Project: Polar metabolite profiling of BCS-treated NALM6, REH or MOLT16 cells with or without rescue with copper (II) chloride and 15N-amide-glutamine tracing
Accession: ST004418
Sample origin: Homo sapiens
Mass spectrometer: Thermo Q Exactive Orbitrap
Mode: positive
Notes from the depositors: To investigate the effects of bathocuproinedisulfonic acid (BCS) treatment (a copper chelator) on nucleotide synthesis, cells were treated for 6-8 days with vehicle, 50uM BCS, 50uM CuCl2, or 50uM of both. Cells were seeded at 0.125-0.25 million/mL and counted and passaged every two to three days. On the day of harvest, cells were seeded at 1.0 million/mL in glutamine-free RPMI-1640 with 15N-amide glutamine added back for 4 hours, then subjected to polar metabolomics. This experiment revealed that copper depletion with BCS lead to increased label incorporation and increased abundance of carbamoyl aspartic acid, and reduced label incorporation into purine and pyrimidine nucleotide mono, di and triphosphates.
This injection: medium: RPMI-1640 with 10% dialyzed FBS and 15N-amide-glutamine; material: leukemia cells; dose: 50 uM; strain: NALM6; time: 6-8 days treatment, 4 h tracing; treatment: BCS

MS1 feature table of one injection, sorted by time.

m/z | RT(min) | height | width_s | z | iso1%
177.109 | 14.09 | 1.5e5 | 21 | - | -
169.095 | 14.09 | 1.1e5 | 21 | - | -
403.047 | 14.09 | 9.5e4 | 23 | - | -
190.050 | 14.12 | 1.2e5 | 505 | - | -
191.077 | 14.12 | 1.1e5 | 25 | - | -
266.172 | 14.24 | 6.7e4 | 70 | - | -
70.065 | 14.35 | 8.3e4 | 9 | - | -
128.954 | 14.37 | 5.3e5 | 52 | - | -
448.049 | 14.40 | 5.8e4 | 37 | - | -
124.041 | 14.42 | 6.2e4 | 116 | - | -
135.081 | 14.45 | 4.3e5 | 306 | - | -
828.253 | 14.45 | 1.6e5 | 6 | - | -
205.086 | 14.45 | 9.1e4 | 490 | - | -
199.170 | 14.45 | 6.6e4 | 93 | - | -
135.102 | 14.45 | 6.5e4 | 161 | - | -
621.440 | 14.47 | 1.4e5 | 12 | - | -
175.111 | 14.50 | 5.7e5 | 17 | - | -
371.020 | 14.50 | 1.2e5 | 20 | - | -
993.703 | 14.50 | 1.2e5 | 27 | - | -
185.118 | 14.50 | 1.0e5 | 12 | - | -
124.041 | 14.50 | 7.3e4 | 29 | - | -
175.125 | 14.52 | 3.5e5 | 24 | - | -
139.123 | 14.52 | 2.5e5 | 519 | - | -
366.065 | 14.52 | 2.1e5 | 20 | 1 | 18
198.105 | 14.52 | 1.1e5 | 21 | - | -
123.081 | 14.52 | 6.3e4 | 414 | - | -
214.180 | 14.52 | 5.9e4 | 202 | - | -
175.127 | 14.55 | 6.2e5 | 26 | - | -
202.181 | 14.55 | 6.7e4 | 454 | - | -
184.130 | 14.57 | 3.1e5 | 26 | - | -
116.071 | 14.57 | 3.1e5 | 29 | - | -
253.096 | 14.57 | 1.7e5 | 29 | - | -
75.075 | 14.57 | 9.5e4 | 12 | - | -
143.154 | 14.57 | 8.9e4 | 357 | - | -
237.080 | 14.57 | 8.4e4 | 20 | - | -
259.074 | 14.57 | 7.9e4 | 21 | - | -
74.023 | 14.57 | 7.5e4 | 14 | - | -
349.038 | 14.57 | 6.3e4 | 26 | - | -
122.084 | 14.57 | 6.1e4 | 26 | - | -
130.098 | 14.60 | 7.7e5 | 27 | - | -
